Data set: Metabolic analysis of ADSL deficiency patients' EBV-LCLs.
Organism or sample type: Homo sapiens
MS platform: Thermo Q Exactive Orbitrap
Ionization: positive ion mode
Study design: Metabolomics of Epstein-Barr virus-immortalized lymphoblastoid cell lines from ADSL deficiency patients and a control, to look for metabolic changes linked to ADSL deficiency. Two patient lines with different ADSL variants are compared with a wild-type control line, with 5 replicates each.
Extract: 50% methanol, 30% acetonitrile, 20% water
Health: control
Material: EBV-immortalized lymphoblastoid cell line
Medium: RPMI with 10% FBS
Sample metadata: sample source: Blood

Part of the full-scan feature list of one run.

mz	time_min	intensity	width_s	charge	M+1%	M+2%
191.128	4.61	1.3e5	10	-	-	-
370.233	4.63	8.9e5	16	1	26	-
118.074	4.63	6.6e5	10	-	-	-
118.093	4.63	6.5e5	15	-	-	-
216.058	4.63	4.3e5	34	-	-	-
118.122	4.63	2.9e5	18	-	-	-
133.108	4.63	2.1e5	7	-	-	-
132.110	4.63	2.1e5	11	-	-	-
118.063	4.63	1.9e5	9	-	-	-
282.030	4.63	1.8e5	16	-	-	-
228.084	4.63	1.2e5	6	-	-	-
132.097	4.65	7.2e5	14	-	-	-
176.139	4.65	2.3e5	14	-	-	-
88.076	4.67	1.1e6	8	-	-	-
132.097	4.67	6.7e5	9	-	-	-
118.101	4.67	4.2e5	5	-	-	-
458.103	4.67	4.0e5	21	-	-	-
176.066	4.67	3.8e5	15	-	-	-
514.312	4.67	3.6e5	14	1	17	-
460.099	4.67	3.4e5	39	-	-	-
132.086	4.67	3.0e5	14	-	-	-
118.108	4.67	2.8e5	7	-	-	-
132.116	4.67	2.7e5	14	-	-	-
118.076	4.67	2.5e5	21	-	-	-
212.084	4.67	2.2e5	34	-	-	-
343.189	4.67	2.2e5	18	-	-	-
298.097	4.67	1.5e5	10	-	-	-
283.174	4.67	1.5e5	7	-	-	-
329.142	4.67	1.2e5	10	-	-	-
332.096	4.69	8.9e5	18	-	-	-
512.415	4.69	1.8e5	5	-	-	-
118.103	4.69	1.7e5	6	-	-	-
132.092	4.69	1.3e5	8	-	-	-
132.098	4.71	6.6e5	10	-	-	-
118.080	4.71	4.1e5	25	-	-	-
502.157	4.71	2.0e5	18	-	-	-
80.049	4.71	1.9e5	20	-	-	-
174.132	4.71	1.8e5	16	-	-	-
313.052	4.71	1.6e5	13	-	-	-
149.117	4.71	1.5e5	6	-	-	-
118.110	4.71	1.4e5	15	-	-	-
110.071	4.71	1.1e5	83	-	-	-
257.074	4.71	1.1e5	9	-	-	-
104.053	4.73	3.9e5	6	-	-	-
132.091	4.73	1.0e5	18	-	-	-
387.153	4.73	9.0e4	18	-	-	-
166.107	4.75	1.0e6	13	-	-	-
309.042	4.75	1.1e5	14	-	-	-
132.144	4.75	1.0e5	10	-	-	-
100.039	4.75	1.0e5	8	-	-	-
84.057	4.75	9.1e4	80	-	-	-
205.082	4.77	4.0e5	25	-	-	-
135.102	4.77	2.1e5	88	-	-	-
132.143	4.77	2.0e5	16	-	-	-
304.300	4.77	1.5e5	83	-	-	-
333.100	4.77	1.5e5	6	-	-	-
308.047	4.77	1.3e5	14	-	-	-
476.306	4.77	1.3e5	32	-	-	-
115.075	4.77	1.2e5	6	-	-	-
118.053	4.77	9.8e4	11	-	-	-
178.107	4.77	9.7e4	9	-	-	-
151.056	4.77	9.5e4	19	-	-	-
162.112	4.79	3.0e5	21	-	-	-
98.984	4.79	2.8e5	13	-	-	-
225.123	4.79	1.2e5	16	-	-	-
212.064	4.79	1.1e5	14	-	-	-
188.128	4.79	1.1e5	19	-	-	-
372.151	4.79	1.0e5	10	-	-	-
188.055	4.81	1.1e5	28	-	-	-
150.064	4.81	1.1e5	14	-	-	-
258.108	4.81	1.1e5	19	-	-	-
150.052	4.84	1.4e5	5	-	-	-
236.113	4.84	1.0e5	13	-	-	-
183.102	4.84	1.0e5	82	-	-	-
229.141	4.84	8.8e4	5	-	-	-
231.134	4.84	8.7e4	14	-	-	-
248.149	4.86	4.6e5	22	-	-	-
88.112	4.86	1.3e5	21	-	-	-
104.053	4.88	1.0e6	18	-	-	-
213.123	4.88	5.8e5	93	1	13	-
148.043	4.88	3.6e5	17	-	-	-
164.092	4.88	1.6e5	27	-	-	-
146.027	4.88	1.5e5	47	-	-	-
290.161	4.88	1.3e5	87	-	-	-
299.986	4.88	1.1e5	15	-	-	-
166.053	4.88	9.6e4	6	-	-	-
102.055	4.90	2.9e5	22	-	-	-
151.058	4.90	1.7e5	14	-	-	-
194.022	4.92	1.9e5	19	-	-	-
320.243	4.92	9.4e4	70	-	-	-
210.113	4.94	9.4e4	18	-	-	-
171.120	4.94	9.2e4	10	-	-	-
135.028	4.96	1.8e5	18	-	-	-
121.040	4.96	1.7e5	21	-	-	-
124.059	4.96	1.1e5	33	-	-	-
169.097	4.96	1.0e5	78	-	-	-
191.085	4.96	1.0e5	12	-	-	-
120.066	4.96	9.1e4	67	-	-	-
203.139	4.98	6.1e5	22	1	9	-
234.015	4.98	2.4e5	20	-	-	-
364.342	4.98	1.5e5	73	-	-	-
227.064	4.98	1.1e5	19	-	-	-
155.054	5.00	8.6e5	14	-	-	-
98.984	5.00	2.4e5	9	-	-	-
119.016	5.03	1.2e5	23	-	-	-
331.249	5.03	1.2e5	35	-	-	-
102.037	5.03	1.1e5	6	-	-	-
141.113	5.05	1.0e6	112	-	-	-
117.139	5.05	7.4e5	15	-	-	-
223.129	5.05	4.5e5	16	-	-	-
228.098	5.05	1.6e5	30	-	-	-
157.061	5.05	1.3e5	24	-	-	-
200.128	5.05	1.1e5	52	-	-	-
132.066	5.05	1.0e5	63	-	-	-
275.258	5.05	9.5e4	63	-	-	-
221.138	5.05	8.8e4	63	-	-	-
133.072	5.05	8.6e4	10	-	-	-
145.134	5.07	9.1e4	78	-	-	-
200.201	5.11	1.1e5	48	-	-	-
222.097	5.11	1.1e5	35	-	-	-
237.911	5.11	1.0e5	40	-	-	-
336.311	5.11	8.9e4	73	-	-	-
138.055	5.13	2.9e5	29	-	-	-
186.076	5.13	1.9e5	92	-	-	-
250.988	5.13	1.5e5	70	-	-	-
101.107	5.13	1.4e5	77	-	-	-
107.070	5.13	1.1e5	68	-	-	-
159.076	5.13	1.1e5	38	-	-	-
288.225	5.13	1.1e5	71	-	-	-
174.992	5.13	1.0e5	29	-	-	-
546.488	5.13	8.7e4	59	-	-	-
98.984	5.15	2.7e5	15	-	-	-
270.181	5.15	1.8e5	72	-	-	-
111.044	5.15	1.1e5	58	-	-	-
204.087	5.17	2.6e5	78	-	-	-
252.997	5.17	2.5e5	103	-	-	-
118.065	5.17	9.2e4	39	-	-	-
197.117	5.17	9.1e4	66	-	-	-
244.079	5.20	3.5e5	71	-	-	-
218.114	5.20	3.0e5	28	-	-	-
147.076	5.20	1.1e5	25	-	-	-
254.139	5.20	1.0e5	47	-	-	-
240.095	5.22	3.8e5	28	-	-	-
194.048	5.22	1.1e5	24	-	-	-
146.060	5.22	9.2e4	19	-	-	-
570.456	5.22	9.0e4	53	-	-	-
261.144	5.26	1.4e5	54	-	-	-
194.102	5.26	1.4e5	19	-	-	-
171.120	5.26	1.0e5	21	-	-	-
249.061	5.26	9.1e4	20	-	-	-
159.092	5.28	4.3e5	13	-	-	-
199.105	5.28	3.8e5	15	-	-	-
176.092	5.28	1.7e5	30	-	-	-
130.065	5.28	1.2e5	40	-	-	-
192.087	5.28	1.0e5	27	-	-	-
126.091	5.28	9.5e4	73	-	-	-
309.204	5.28	9.2e4	45	-	-	-
208.119	5.28	9.1e4	32	-	-	-
360.047	5.28	8.9e4	61	-	-	-
126.055	5.32	4.5e5	90	-	-	-
251.000	5.32	3.7e5	227	-	-	-
206.101	5.32	3.6e5	20	-	-	-
112.076	5.32	9.2e4	56	-	-	-
133.134	5.34	1.1e6	18	-	-	-
170.118	5.34	4.5e5	24	-	-	-
137.046	5.34	3.2e5	5	-	-	-
239.106	5.34	3.1e5	11	-	-	-
139.073	5.34	1.2e5	23	-	-	-
97.991	5.34	9.3e4	105	-	-	-
188.128	5.36	9.1e4	61	-	-	-
123.055	5.38	7.6e5	39	-	-	-
182.048	5.38	2.1e5	25	-	-	-
229.155	5.38	1.4e5	48	-	-	-
115.095	5.41	1.0e5	40	-	-	-
149.071	5.41	8.8e4	37	-	-	-
318.900	5.47	9.0e4	44	-	-	-
234.918	5.49	3.2e5	51	-	-	-
212.084	5.49	1.6e5	24	-	-	-
332.999	5.51	1.5e5	92	-	-	-
134.081	5.51	1.5e5	47	-	-	-
112.051	5.53	9.9e5	19	-	-	-
266.075	5.53	6.9e5	16	1	13	-
205.118	5.53	4.9e5	27	-	-	-
122.081	5.53	2.9e5	132	-	-	-
477.162	5.53	1.2e5	15	-	-	-
146.165	5.53	9.5e4	56	-	-	-
139.018	5.55	3.3e5	106	-	-	-
296.051	5.55	1.2e5	58	-	-	-
133.076	5.55	9.0e4	63	-	-	-
105.954	5.55	8.6e4	63	-	-	-
127.050	5.57	8.0e5	32	-	-	-
284.134	5.57	1.2e5	38	-	-	-
191.093	5.60	1.5e5	75	-	-	-
358.050	5.60	1.1e5	43	-	-	-
274.910	5.62	1.4e5	49	-	-	-
90.091	5.64	4.3e5	258	-	-	-
144.066	5.64	9.8e4	11	-	-	-
103.087	5.64	9.3e4	67	-	-	-
134.118	5.66	4.1e5	34	-	-	-
168.946	5.66	3.3e5	59	-	-	-
239.089	5.66	1.1e5	58	-	-	-
204.134	5.68	2.1e5	28	-	-	-
173.092	5.72	6.6e5	37	-	-	-
105.042	5.72	3.2e5	99	-	-	-
273.167	5.72	3.0e5	29	-	-	-
178.107	5.72	1.8e5	24	-	-	-
252.144	5.72	1.7e5	68	-	-	-
158.118	5.72	1.4e5	38	-	-	-
226.068	5.72	1.2e5	72	-	-	-
212.087	5.74	1.6e5	11	-	-	-
80.131	5.76	8.8e5	5	-	-	-
127.140	5.76	5.8e5	5	-	-	-
111.067	5.76	2.9e5	170	-	-	-
229.141	5.76	1.3e5	35	-	-	-
168.123	5.76	1.2e5	77	-	-	-
258.108	5.76	1.1e5	15	-	-	-
537.165	5.76	1.1e5	95	-	-	-
101.067	5.76	1.0e5	54	-	-	-
181.122	5.76	1.0e5	53	-	-	-
173.080	5.76	9.0e4	18	-	-	-
262.144	5.76	8.6e4	40	-	-	-
215.125	5.79	2.6e5	38	-	-	-
102.128	5.79	2.3e5	101	-	-	-
170.129	5.79	8.7e4	54	-	-	-
98.984	5.81	2.6e5	32	-	-	-
276.196	5.81	1.7e5	81	-	-	-
296.150	5.81	9.4e4	73	-	-	-
118.081	5.83	1.3e5	21	-	-	-
224.186	5.83	1.1e5	30	-	-	-
243.134	5.83	8.9e4	30	-	-	-
215.065	5.85	3.2e5	19	-	-	-
332.005	5.85	1.7e5	67	-	-	-
126.066	5.85	1.1e5	24	-	-	-
142.117	5.85	8.5e4	9	-	-	-
190.013	5.87	4.6e5	18	-	-	-
186.222	5.87	1.0e5	20	-	-	-
126.131	5.89	2.5e5	8	-	-	-
113.035	5.89	1.3e5	20	-	-	-
264.159	5.89	9.9e4	30	-	-	-
215.100	5.91	1.9e5	16	-	-	-
212.127	5.91	1.6e5	9	-	-	-
153.060	5.91	9.7e4	15	-	-	-
225.123	5.91	9.3e4	74	-	-	-
195.088	5.93	3.7e5	35	-	-	-
151.032	5.93	1.4e5	49	-	-	-
202.043	5.93	1.3e5	19	-	-	-
446.084	5.93	1.2e5	8	-	-	-
261.160	5.93	1.0e5	13	-	-	-
158.096	5.93	8.7e4	78	-	-	-
381.188	5.93	8.6e4	21	-	-	-
126.131	5.95	4.6e5	13	-	-	-
101.060	5.95	1.6e5	43	-	-	-
256.059	5.95	1.5e5	6	-	-	-
232.118	5.95	1.2e5	13	-	-	-
199.108	5.95	1.0e5	29	-	-	-
166.107	5.95	1.0e5	15	-	-	-
168.069	5.95	9.9e4	33	-	-	-
394.189	5.95	9.8e4	20	-	-	-
73.084	5.95	8.6e4	19	-	-	-
126.121	5.97	2.6e5	5	-	-	-
367.143	5.97	2.1e5	25	-	-	-
216.123	5.97	1.4e5	37	-	-	-
444.087	5.97	1.0e5	10	-	-	-
401.247	5.97	1.0e5	54	-	-	-
268.154	5.97	9.5e4	25	-	-	-
212.061	5.97	9.2e4	10	-	-	-
786.599	5.97	8.8e4	9	-	-	-
159.113	6.00	5.2e5	20	-	-	-
356.218	6.00	3.5e5	16	-	-	-
212.105	6.00	2.5e5	39	-	-	-
337.224	6.00	2.0e5	19	-	-	-
257.074	6.00	1.9e5	14	-	-	-
162.050	6.00	1.0e5	20	-	-	-
96.081	6.00	9.0e4	9	-	-	-
126.132	6.02	7.7e5	11	-	-	-
203.139	6.02	5.4e5	28	-	-	-
128.143	6.02	2.0e5	21	-	-	-
199.127	6.02	1.2e5	10	-	-	-
140.068	6.02	1.1e5	11	-	-	-
237.170	6.02	1.1e5	9	-	-	-
520.332	6.02	9.8e4	11	-	-	-
314.179	6.02	9.8e4	33	-	-	-
130.086	6.04	7.0e5	25	-	-	-
452.137	6.04	3.1e5	24	-	-	-
454.134	6.04	2.8e5	25	-	-	-
126.098	6.04	2.6e5	13	-	-	-
760.584	6.04	2.4e5	20	1	40	-
166.072	6.04	1.2e5	15	-	-	-
180.159	6.04	1.1e5	8	-	-	-
112.039	6.04	1.0e5	6	-	-	-
500.296	6.04	9.8e4	18	-	-	-
312.180	6.04	9.0e4	13	-	-	-
126.152	6.06	5.7e5	11	-	-	-
126.124	6.06	3.7e5	9	-	-	-
126.097	6.06	3.2e5	13	-	-	-
214.099	6.06	2.7e5	39	-	-	-
79.125	6.06	2.7e5	21	-	-	-
317.211	6.06	2.0e5	8	-	-	-
118.099	6.06	1.2e5	11	-	-	-
154.134	6.06	1.1e5	23	-	-	-
198.124	6.08	1.1e6	21	-	-	-
170.100	6.08	5.0e5	20	1	14	-
210.093	6.08	4.3e5	20	-	-	-
103.125	6.08	4.0e5	20	-	-	-
508.347	6.08	3.8e5	19	1	27	-
126.177	6.08	1.8e5	13	-	-	-
276.064	6.08	1.7e5	18	-	-	-
120.091	6.08	1.1e5	20	-	-	-
220.106	6.10	1.5e5	18	-	-	-
366.284	6.10	1.4e5	9	-	-	-
412.350	6.10	1.0e5	18	-	-	-
189.109	6.10	9.4e4	9	-	-	-
119.083	6.10	9.4e4	13	-	-	-
127.134	6.12	4.8e5	19	-	-	-
206.102	6.12	3.3e5	37	-	-	-
212.085	6.12	2.5e5	47	-	-	-
191.111	6.12	2.4e5	69	-	-	-
456.131	6.12	1.1e5	18	-	-	-
182.081	6.12	8.5e4	11	-	-	-
132.102	6.14	7.7e5	94	-	-	-
215.125	6.14	3.0e5	9	-	-	-
98.984	6.14	2.0e5	6	-	-	-
111.055	6.14	1.6e5	20	-	-	-
438.305	6.14	1.5e5	13	-	-	-
280.165	6.14	1.3e5	10	-	-	-
288.253	6.14	1.3e5	10	-	-	-
106.086	6.14	1.2e5	11	-	-	-
395.356	6.14	9.8e4	16	-	-	-
228.084	6.14	9.3e4	20	-	-	-
540.447	6.14	9.3e4	9	-	-	-
147.076	6.14	8.6e4	34	-	-	-
168.166	6.16	3.0e5	20	-	-	-
247.129	6.16	1.2e5	23	-	-	-
270.181	6.16	9.6e4	8	-	-	-
223.169	6.16	9.5e4	11	-	-	-
370.233	6.16	9.4e4	11	-	-	-
126.111	6.16	8.7e4	10	-	-	-
203.103	6.18	2.2e5	20	-	-	-
169.097	6.18	1.0e5	13	-	-	-
107.060	6.18	8.9e4	14	-	-	-
194.102	6.21	7.6e5	19	-	-	-
126.124	6.21	2.7e5	11	-	-	-
116.057	6.21	2.5e5	8	-	-	-
224.128	6.21	2.4e5	24	-	-	-
240.170	6.21	1.6e5	10	-	-	-
212.127	6.21	1.4e5	5	-	-	-
251.175	6.21	1.1e5	15	-	-	-
228.059	6.21	1.1e5	5	-	-	-
123.040	6.21	1.1e5	47	-	-	-
202.107	6.23	1.6e5	15	-	-	-
120.102	6.23	1.4e5	13	-	-	-
89.071	6.23	1.3e5	10	-	-	-
610.183	6.23	1.1e5	20	-	-	-
102.068	6.23	1.1e5	9	-	-	-
84.057	6.23	1.0e5	19	-	-	-
155.081	6.23	1.0e5	11	-	-	-
181.122	6.23	9.0e4	9	-	-	-
222.170	6.27	1.4e5	9	-	-	-
170.117	6.29	1.9e5	15	-	-	-
171.096	6.31	4.2e5	24	-	-	-
215.125	6.31	2.3e5	13	-	-	-
354.285	6.31	2.1e5	76	-	-	-
185.165	6.31	2.0e5	8	-	-	-
253.180	6.31	1.8e5	11	-	-	-
239.149	6.31	1.8e5	16	-	-	-
244.129	6.31	1.7e5	20	-	-	-
228.268	6.31	1.6e5	10	-	-	-
204.123	6.31	1.5e5	5	-	-	-
442.071	6.33	5.3e5	15	-	-	-
255.101	6.33	3.7e5	29	-	-	-
200.173	6.33	2.4e5	19	-	-	-
217.993	6.33	1.7e5	23	-	-	-
109.076	6.33	1.4e5	13	-	-	-
160.097	6.35	3.7e5	26	-	-	-
275.951	6.35	1.8e5	12	-	-	-
253.970	6.37	2.0e5	19	-	-	-
116.104	6.39	1.1e6	11	-	-	-
445.164	6.39	2.2e5	19	-	-	-
297.080	6.39	1.9e5	25	-	-	-
192.074	6.41	6.2e5	18	-	-	-
84.064	6.41	4.5e5	197	-	-	-
158.100	6.41	4.0e5	11	-	-	-
272.150	6.41	2.9e5	18	-	-	-
116.034	6.44	7.9e5	12	-	-	-
86.096	6.48	5.3e5	12	-	-	-
80.948	6.48	4.9e5	15	-	-	-
115.768	6.48	3.0e5	14	-	-	-
273.167	6.48	2.7e5	9	-	-	-
116.375	6.48	2.2e5	19	-	-	-
253.116	6.50	9.4e5	19	-	-	-
91.980	6.52	1.2e5	24	-	-	-
136.022	6.54	3.2e5	10	-	-	-
98.060	6.54	2.5e5	16	-	-	-
191.110	6.54	2.4e5	6	-	-	-
368.166	6.54	2.0e5	12	-	-	-
444.068	6.56	5.7e5	21	-	-	-
498.281	6.56	3.3e5	33	-	-	-
119.078	6.56	3.2e5	14	-	-	-
89.071	6.56	1.3e5	12	-	-	-
275.097	6.58	3.2e5	5	-	-	-
